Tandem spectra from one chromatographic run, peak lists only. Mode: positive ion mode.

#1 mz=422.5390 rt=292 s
-----
98.9747[76]
112.9914[165]
131.0017[999]
149.0130[465]
220.9368[90]
393.9697[96]
-----

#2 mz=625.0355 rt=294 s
-----
477.9895[47]
540.0066[116]
558.0157[38]
622.0287[999]
623.0320[171]
-----

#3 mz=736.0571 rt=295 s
-----
112.9894[60]
115.0381[121]
131.0014[156]
149.0144[77]
167.0211[54]
377.0153[121]
386.0256[50]
510.8459[38]
602.0272[40]
622.0261[255]
644.0126[999]
645.0150[179]
-----

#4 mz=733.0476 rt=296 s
-----
131.0019[110]
377.0161[87]
622.0328[411]
623.0355[51]
644.0135[999]
645.0079[138]
-----

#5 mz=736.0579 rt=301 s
-----
80.9459[41]
115.0353[112]
131.0013[138]
149.0126[56]
377.0194[89]
622.0294[447]
623.0270[51]
644.0099[999]
645.0157[182]
646.0153[41]
-----

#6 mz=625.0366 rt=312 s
-----
477.9895[42]
540.0067[111]
558.0174[34]
622.0290[999]
623.0320[169]
-----

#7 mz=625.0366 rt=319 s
-----
477.9901[44]
540.0064[108]
558.0164[32]
622.0286[999]
623.0309[173]
-----

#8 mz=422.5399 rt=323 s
-----
131.0014[999]
149.0122[279]
167.0223[220]
249.4641[112]
297.4903[240]
300.4836[146]
318.4926[155]
-----

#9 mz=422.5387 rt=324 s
-----
112.9902[349]
131.0006[999]
149.0127[731]
269.9353[138]
331.2172[136]
377.0119[185]
-----

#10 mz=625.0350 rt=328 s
-----
477.9893[46]
540.0066[108]
558.0175[33]
622.0286[999]
623.0313[173]
-----

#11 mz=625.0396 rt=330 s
-----
477.9902[41]
540.0062[123]
558.0177[40]
622.0287[999]
623.0320[170]
-----

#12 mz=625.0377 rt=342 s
-----
477.9900[43]
540.0065[115]
558.0161[39]
622.0287[999]
623.0319[176]
-----

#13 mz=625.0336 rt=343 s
-----
477.9892[45]
540.0060[115]
558.0168[37]
622.0288[999]
623.0317[174]
-----

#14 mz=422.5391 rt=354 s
-----
100.9913[465]
131.0014[999]
149.0119[594]
165.0562[376]
313.2059[386]
415.9751[410]
-----

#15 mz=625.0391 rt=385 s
-----
477.9889[39]
540.0061[113]
558.0171[35]
622.0287[999]
623.0322[169]
-----

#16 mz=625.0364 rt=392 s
-----
477.9899[43]
540.0068[110]
558.0170[34]
622.0289[999]
623.0313[175]
-----

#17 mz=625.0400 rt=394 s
-----
477.9894[43]
540.0060[112]
558.0164[35]
622.0287[999]
623.0315[175]
-----

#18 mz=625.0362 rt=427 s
-----
477.9883[43]
540.0065[110]
558.0166[35]
622.0285[999]
623.0316[173]
-----

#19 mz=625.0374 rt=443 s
-----
477.9893[43]
540.0059[108]
558.0162[33]
622.0286[999]
623.0317[176]
-----

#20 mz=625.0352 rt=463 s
-----
477.9900[41]
540.0064[111]
558.0166[36]
622.0286[999]
623.0314[167]
-----

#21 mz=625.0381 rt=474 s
-----
477.9890[42]
540.0062[110]
558.0170[36]
622.0289[999]
623.0322[170]
-----

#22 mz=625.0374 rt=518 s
-----
477.9900[40]
540.0066[112]
558.0165[40]
622.0286[999]
623.0320[172]
-----

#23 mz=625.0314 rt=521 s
-----
477.9904[43]
540.0062[113]
558.0177[40]
622.0288[999]
623.0314[181]
-----

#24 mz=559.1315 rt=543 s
-----
311.2901[33]
559.1324[999]
-----

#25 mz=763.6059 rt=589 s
-----
184.0735[412]
185.0767[56]
393.2983[999]
394.3014[290]
457.2291[31]
-----

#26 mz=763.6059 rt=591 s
-----
184.0735[999]
185.0764[87]
393.2984[797]
394.3012[235]
457.2340[66]
459.2460[47]
760.5839[96]
761.5946[44]
-----

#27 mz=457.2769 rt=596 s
-----
123.0436[60]
223.0900[61]
291.1184[56]
347.1779[102]
455.2739[53]
457.2765[999]
-----

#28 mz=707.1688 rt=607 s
-----
225.0441[19]
267.0011[13]
293.2132[46]
300.0617[22]
341.0178[13]
342.0275[14]
355.0692[26]
356.0720[21]
357.0688[39]
361.0263[18]
362.0294[14]
605.4840[19]
705.5182[15]
707.1683[999]
-----

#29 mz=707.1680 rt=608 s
-----
123.0415[102]
179.1026[37]
197.0807[43]
223.0640[60]
275.2028[46]
284.8151[38]
293.2099[145]
294.2170[79]
313.2754[47]
357.0684[69]
393.3014[47]
613.4700[42]
704.4193[38]
707.1698[999]
-----

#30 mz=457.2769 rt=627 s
-----
113.0630[36]
123.0411[49]
181.0857[52]
184.8923[75]
223.0917[32]
267.1228[57]
371.1779[35]
455.2663[32]
457.2766[999]
-----

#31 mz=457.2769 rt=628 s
-----
137.0577[33]
181.0822[51]
184.8903[105]
185.8878[35]
455.2114[35]
457.2774[999]
-----

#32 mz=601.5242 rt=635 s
-----
95.0458[58]
181.0822[102]
193.0813[79]
195.0983[67]
237.1085[69]
254.0846[57]
557.5053[58]
558.0148[54]
599.3601[55]
599.4286[56]
599.5036[73]
601.5284[999]
-----

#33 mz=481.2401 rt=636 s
-----
123.0430[61]
225.2315[75]
226.2164[999]
227.2209[107]
235.1281[59]
243.2433[135]
254.2458[69]
281.2975[113]
282.2797[872]
283.2831[178]
295.1538[63]
299.3062[155]
351.1737[63]
479.2337[51]
-----

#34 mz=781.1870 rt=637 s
-----
184.0739[235]
285.0076[27]
299.0656[37]
301.0583[28]
342.0184[31]
355.0677[87]
356.0738[79]
357.0706[82]
358.0679[38]
359.0316[44]
361.0261[27]
372.0981[27]
431.0835[28]
781.1882[999]
-----

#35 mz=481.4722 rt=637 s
-----
123.0423[60]
181.0827[74]
198.1855[128]
215.2148[47]
225.2333[98]
226.2179[999]
227.2208[118]
243.2393[126]
281.2996[101]
282.2805[951]
283.2816[244]
299.3053[106]
310.3098[105]
333.1633[54]
-----

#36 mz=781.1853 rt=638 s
-----
184.0729[682]
195.1007[60]
197.0788[66]
281.0500[60]
299.0652[49]
343.0254[56]
355.0699[62]
357.0723[112]
385.1874[49]
597.4825[59]
599.5015[53]
682.5849[49]
779.5346[67]
781.1833[999]
-----

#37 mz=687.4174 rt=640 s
-----
181.0839[48]
195.1019[47]
323.1469[36]
355.1749[34]
555.0305[31]
575.5092[58]
685.4369[333]
685.5626[33]
687.4138[999]
-----

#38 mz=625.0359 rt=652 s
-----
477.9892[45]
540.0065[119]
558.0177[39]
622.0289[999]
623.0319[174]
-----

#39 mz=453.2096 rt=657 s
-----
123.0407[884]
155.0715[391]
163.0719[374]
193.0872[404]
209.0768[999]
223.0948[706]
237.1068[327]
270.3137[667]
351.1805[349]
365.1967[451]
393.2094[336]
451.2114[515]
451.2573[744]
-----

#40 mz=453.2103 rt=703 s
-----
90.9768[357]
123.0416[999]
163.0765[593]
179.1058[548]
209.0787[621]
211.0925[416]
223.0886[357]
237.1093[552]
267.1209[638]
277.1416[413]
281.1369[448]
323.1454[392]
393.2161[357]
451.2056[850]
-----

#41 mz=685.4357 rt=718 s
-----
685.4353[999]
-----

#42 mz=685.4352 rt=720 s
-----
685.4352[999]
-----

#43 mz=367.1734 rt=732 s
-----
137.0569[482]
163.0700[487]
179.0696[656]
179.1015[467]
181.0872[835]
183.0646[398]
193.0854[442]
209.0799[666]
237.1144[641]
291.1553[422]
307.1523[999]
309.1299[552]
365.1568[492]
365.1933[760]
-----

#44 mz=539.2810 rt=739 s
-----
181.0852[77]
195.0972[82]
209.0813[89]
223.0951[97]
281.2925[268]
282.2802[999]
283.2826[260]
299.3049[108]
351.1757[80]
536.3168[88]
536.6083[145]
537.2512[133]
537.3387[258]
537.5816[74]
-----

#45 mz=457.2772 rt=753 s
-----
123.0416[42]
137.0585[18]
179.0691[19]
181.0822[30]
183.0628[19]
193.0832[36]
197.0793[19]
209.0779[30]
237.1081[24]
255.1211[16]
295.1494[17]
455.2805[18]
455.3381[20]
457.2772[999]
-----

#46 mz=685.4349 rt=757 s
-----
177.0889[53]
179.0665[39]
197.0783[83]
237.1129[98]
253.1028[44]
279.1248[42]
329.1590[72]
379.1717[42]
683.3242[43]
683.4311[103]
683.4661[106]
683.5805[40]
683.6570[43]
685.4359[999]
-----

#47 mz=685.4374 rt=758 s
-----
181.0842[54]
329.1600[47]
367.1733[50]
370.1953[40]
381.1885[40]
683.4251[88]
683.6279[51]
685.4355[999]
-----

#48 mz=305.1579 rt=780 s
-----
167.9917[53]
303.1402[195]
305.1559[999]
-----

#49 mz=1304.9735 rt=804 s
-----
683.9507[221]
684.9453[30]
685.9497[102]
701.9615[999]
702.9652[155]
703.9619[379]
704.9634[34]
711.9542[190]
713.9530[88]
1304.9735[200]
-----

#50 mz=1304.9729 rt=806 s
-----
681.9657[47]
683.9553[183]
684.9487[41]
685.9475[123]
701.9592[999]
702.9609[172]
703.9578[439]
704.9613[60]
711.9598[184]
713.9511[81]
1304.9723[222]
-----

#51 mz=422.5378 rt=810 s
-----
98.9797[130]
112.9899[202]
131.0009[999]
149.0127[511]
317.9894[115]
331.9556[130]
355.1893[175]
-----

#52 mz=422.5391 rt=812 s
-----
98.9749[100]
112.9887[135]
131.0024[999]
149.0123[540]
167.0232[163]
290.9245[99]
351.9622[127]
415.9811[140]
-----

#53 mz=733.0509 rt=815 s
-----
98.9752[47]
112.9888[59]
115.0367[228]
131.0014[171]
149.0117[79]
167.0225[50]
377.0136[186]
622.0290[592]
623.0388[108]
644.0096[999]
645.0109[75]
-----

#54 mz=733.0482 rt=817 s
-----
112.9888[52]
115.0357[109]
131.0018[346]
149.0131[205]
377.0198[139]
582.0168[40]
602.0223[66]
622.0310[796]
623.0372[53]
644.0100[999]
645.0106[117]
-----

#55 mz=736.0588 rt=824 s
-----
115.0367[174]
131.0023[225]
149.0118[132]
377.0137[159]
386.0217[36]
602.0164[94]
622.0289[570]
623.0279[40]
641.0021[33]
644.0109[999]
645.0117[259]
-----

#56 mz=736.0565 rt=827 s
-----
115.0345[86]
131.0025[201]
149.0134[73]
167.0216[33]
377.0184[90]
622.0277[473]
623.0306[57]
644.0133[999]
645.0159[126]
-----

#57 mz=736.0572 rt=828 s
-----
100.9894[31]
115.0364[151]
131.0017[182]
149.0132[173]
167.0225[62]
377.0170[129]
602.0387[46]
603.0310[32]
622.0264[383]
623.0334[60]
644.0115[999]
645.0159[156]
-----

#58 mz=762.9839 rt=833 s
-----
140.0682[999]
477.9969[84]
502.0087[61]
540.0107[71]
541.0186[69]
602.0182[197]
622.0251[106]
675.9737[58]
677.9638[362]
678.9605[78]
695.9772[274]
696.9659[75]
721.9615[341]
739.9602[367]
-----

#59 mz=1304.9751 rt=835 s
-----
644.0106[64]
683.9500[230]
685.9374[86]
701.9608[999]
702.9643[184]
703.9602[410]
704.9681[64]
711.9546[175]
712.9612[39]
713.9555[65]
1304.9669[162]
-----

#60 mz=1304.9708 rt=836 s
-----
644.0370[30]
681.9494[38]
683.9481[193]
685.9474[102]
701.9612[999]
702.9696[130]
703.9588[444]
704.9627[60]
711.9553[237]
712.9500[35]
713.9515[91]
1165.1290[39]
1304.9742[192]
-----

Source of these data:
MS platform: maXis
Run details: blank or medium control
Extract: ethanol
Material: food
Method: C18 RP-UPLC, Bruker maXis Impact QTOF
Project: ONR - Human Diet - QTOF
Tags: food
